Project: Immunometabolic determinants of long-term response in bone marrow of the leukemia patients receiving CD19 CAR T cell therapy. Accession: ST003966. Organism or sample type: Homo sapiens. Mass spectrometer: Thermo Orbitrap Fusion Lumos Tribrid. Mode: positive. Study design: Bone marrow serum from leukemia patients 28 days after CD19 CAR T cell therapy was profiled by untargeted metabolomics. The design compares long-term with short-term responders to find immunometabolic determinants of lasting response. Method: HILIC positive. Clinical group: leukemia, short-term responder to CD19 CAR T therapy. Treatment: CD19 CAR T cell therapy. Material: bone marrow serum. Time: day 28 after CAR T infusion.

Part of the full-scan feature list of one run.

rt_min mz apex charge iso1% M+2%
7.85 106.0862 3.5e5 - - -
7.85 359.0300 1.7e5 - - -
7.86 313.2351 1.2e6 - - -
7.86 124.0869 5.0e5 - - -
7.86 377.1664 1.9e5 - - -
7.87 74.0964 9.5e5 - - -
7.88 125.1073 7.4e5 - - -
7.88 180.9785 2.8e5 - - -
7.88 104.9955 2.3e5 - - -
7.89 198.0873 3.0e5 - - -
7.89 247.0926 2.9e5 - - -
7.90 140.0019 5.6e5 - - -
7.90 365.0454 4.7e5 1 14 -
7.90 106.0862 4.3e5 - - -
7.90 343.0637 3.1e5 - - -
7.90 178.0863 1.9e5 - - -
7.91 125.1073 7.0e5 - - -
7.92 132.0654 1.6e6 - - -
7.92 103.0387 5.1e5 - - -
7.93 126.1364 1.5e6 - - -
7.93 266.0975 1.4e6 1 10 -
7.93 125.0208 8.8e5 - - -
7.93 318.1912 7.2e5 1 15 -
7.93 348.1004 2.2e5 - - -
7.93 147.0029 2.1e5 - - -
7.93 218.9878 1.5e5 - - -
7.94 298.0251 1.3e6 - - -
7.94 178.2880 4.2e5 - - -
7.94 144.1019 4.0e5 - - -
7.94 211.1053 2.8e5 - - -
7.94 85.0283 2.5e5 - - -
7.94 340.0355 1.7e5 - - -
7.95 102.0913 1.7e6 - - -
7.95 163.1093 1.6e6 - - -
7.95 103.0389 1.4e6 - - -
7.95 323.2177 8.6e5 - - -
7.95 216.0219 5.7e5 - - -
7.95 287.0592 3.6e5 - - -
7.95 200.0683 2.6e5 - - -
7.95 409.0546 2.3e5 - - -
7.95 212.9916 2.2e5 - - -
7.95 345.1991 1.6e5 - - -
7.95 160.1083 1.5e5 - - -
7.96 176.0294 1.5e6 - - -
7.96 327.0516 9.6e5 - - -
7.96 245.0486 8.1e5 - - -
7.96 86.0600 5.2e5 - - -
7.96 189.1233 3.8e5 - - -
7.96 369.0618 2.9e5 - - -
7.96 162.3970 2.9e5 - - -
7.96 159.9181 2.2e5 - - -
7.96 258.0325 2.1e5 - - -
7.96 164.3525 1.9e5 - - -
7.96 161.8303 1.9e5 3 49 -
7.96 211.1188 1.7e5 - - -
7.97 156.1020 5.2e5 - - -
7.98 118.0862 5.1e5 - - -
7.98 147.0764 3.4e5 - - -
7.98 330.1912 2.8e5 - - -
7.99 114.0662 4.1e5 - - -
7.99 245.0745 2.3e5 - - -
7.99 398.1001 2.1e5 - - -
8.00 287.0704 6.2e5 - - -
8.01 329.0922 1.3e6 1 9 -
8.01 307.1104 7.9e5 - - -
8.01 146.0924 6.9e5 - - -
8.01 133.0737 5.8e5 - - -
8.01 263.1464 3.4e5 - - -
8.01 285.1283 3.2e5 - - -
8.01 369.0735 1.9e5 - - -
8.01 233.9993 1.7e5 - - -
8.02 210.0849 9.9e5 1 7 -
8.02 258.0439 4.2e5 - - -
8.03 83.0603 6.6e5 - - -
8.03 218.9878 2.1e5 - - -
8.03 171.0764 1.7e5 - - -
8.04 126.1364 1.4e6 - - -
8.04 232.0670 2.4e5 - - -
8.04 132.1019 2.3e5 - - -
8.05 140.0019 6.2e5 - - -
8.06 344.9846 1.9e5 - - -
8.06 202.1438 1.7e5 - - -
8.06 170.1003 1.7e5 - - -
8.07 172.1332 9.6e5 1 10 -
8.08 143.1179 2.4e5 - - -
8.09 128.9535 5.4e5 - - -
8.10 80.1309 9.4e5 - - -
8.10 125.1073 8.6e5 - - -
8.10 262.9817 3.8e5 - - -
8.10 302.9398 1.9e5 - - -
8.11 217.1547 9.4e5 1 11 -
8.11 140.0019 7.5e5 - - -
8.11 106.0862 6.8e5 1 6 -
8.11 80.9478 2.8e5 - - -
8.11 156.1019 2.1e5 - - -
8.11 162.9069 2.0e5 - - -
8.11 164.9300 1.8e5 - - -
8.11 405.0770 1.7e5 - - -
8.12 399.2506 3.8e5 - - -
8.12 74.0964 1.1e6 - - -
8.13 124.0869 6.0e5 - - -
8.14 175.1078 1.3e6 1 7 -
8.14 225.2075 7.6e5 1 14 -
8.14 219.0717 7.3e5 - - -
8.14 278.1388 4.0e5 - - -
8.14 246.0326 3.4e5 - - -
8.14 220.1333 1.9e5 - - -
8.14 328.0356 1.8e5 - - -
8.14 221.9881 1.7e5 - - -
8.15 197.0897 1.3e6 1 8 -
8.15 303.0654 3.0e5 - - -
8.15 363.0283 2.2e5 - - -
8.15 387.0728 1.6e5 - - -
8.16 203.1390 1.2e6 - - -
8.16 80.1310 9.0e5 - - -
8.16 140.0430 8.4e5 - - -
8.16 446.1098 5.1e5 - - -
8.16 162.0250 3.9e5 - - -
8.16 233.0397 1.9e5 - - -
8.17 269.1245 1.1e6 1 11 -
8.17 291.1066 6.0e5 - - -
8.17 118.0862 5.8e5 1 8 -
8.17 433.1283 2.6e5 - - -
8.17 171.1128 2.2e5 - - -
8.17 312.0658 1.6e5 - - -
8.18 101.0709 3.2e5 - - -
8.18 99.0552 1.8e5 - - -
8.19 323.0703 8.9e5 1 17 -
8.19 464.1101 5.5e5 - - -
8.19 455.1101 5.2e5 1 21 -
8.19 279.1064 5.2e5 - - -
8.19 420.1467 5.1e5 - - -
8.19 429.1467 3.4e5 - - -
8.19 442.1286 3.4e5 1 20 -
8.19 473.1104 3.3e5 - - -
8.19 451.1288 3.1e5 - - -
8.19 107.0604 3.0e5 - - -
8.19 301.0886 2.1e5 - - -
8.19 391.1911 1.7e5 - - -
8.19 117.0659 1.7e5 - - -
8.20 314.0701 1.2e6 1 12 -
8.20 231.1453 6.9e5 - - -
8.20 316.1756 4.5e5 - - -
8.21 126.1365 1.3e6 - - -
8.21 101.0597 2.1e5 - - -
8.21 161.1302 1.7e5 - - -
8.22 182.1152 4.1e5 1 16 -
8.23 231.1705 4.9e5 1 11 -
8.23 211.0577 3.8e5 - - -
8.23 104.0706 3.0e5 - - -
8.23 134.0812 2.7e5 - - -
8.23 174.0874 2.4e5 - - -
8.23 406.1322 2.1e5 - - -
8.23 233.0398 2.1e5 - - -
8.23 363.0284 1.9e5 - - -
8.24 365.1054 1.4e6 1 12 -
8.24 140.0019 7.4e5 - - -
8.24 367.1498 5.3e5 1 15 -
8.24 389.1320 2.9e5 - - -
8.25 90.0549 1.2e6 - - -
8.26 74.0964 1.1e6 - - -
8.26 106.0862 6.5e5 1 5 -
8.27 416.2129 2.2e5 - - -
8.27 221.9882 1.5e5 - - -
8.28 261.0435 1.7e5 - - -
8.29 120.0032 1.7e6 - - -
8.29 118.0862 1.2e6 1 5 -
8.29 76.0392 1.1e6 - - -
8.29 80.1310 8.9e5 - - -
8.29 106.0862 7.0e5 - - -
8.29 203.0526 5.6e5 - - -
8.29 295.1289 4.4e5 1 21 -
8.29 122.0812 3.8e5 - - -
8.29 281.0484 3.5e5 - - -
8.29 161.0240 3.4e5 - - -
8.29 266.1728 3.3e5 - - -
8.29 360.2017 2.7e5 - - -
8.29 142.0475 2.6e5 - - -
8.29 317.1109 1.7e5 - - -
8.29 408.3086 1.6e5 1 34 -
8.29 100.0757 1.6e5 - - -
8.30 259.0926 1.0e6 1 13 -
8.30 304.1757 8.7e5 1 14 -
8.30 176.1030 2.3e5 - - -
8.30 332.0330 2.1e5 - - -
8.30 156.0768 1.8e5 - - -
8.30 166.0863 1.7e5 - - -
8.30 359.1245 1.6e5 - - -
8.30 220.1081 1.6e5 - - -
8.30 127.0502 1.6e5 - - -
8.30 170.0924 1.6e5 - - -
8.30 310.2355 1.5e5 - - -
8.30 239.0015 1.5e5 - - -
8.31 190.9927 1.3e6 1 7 -
8.31 212.9746 5.1e5 - - -
8.31 87.0440 3.6e5 - - -
8.31 281.0744 2.3e5 - - -
8.31 354.0147 2.2e5 - - -
8.31 377.1417 1.8e5 - - -
8.32 372.1863 2.6e5 - - -
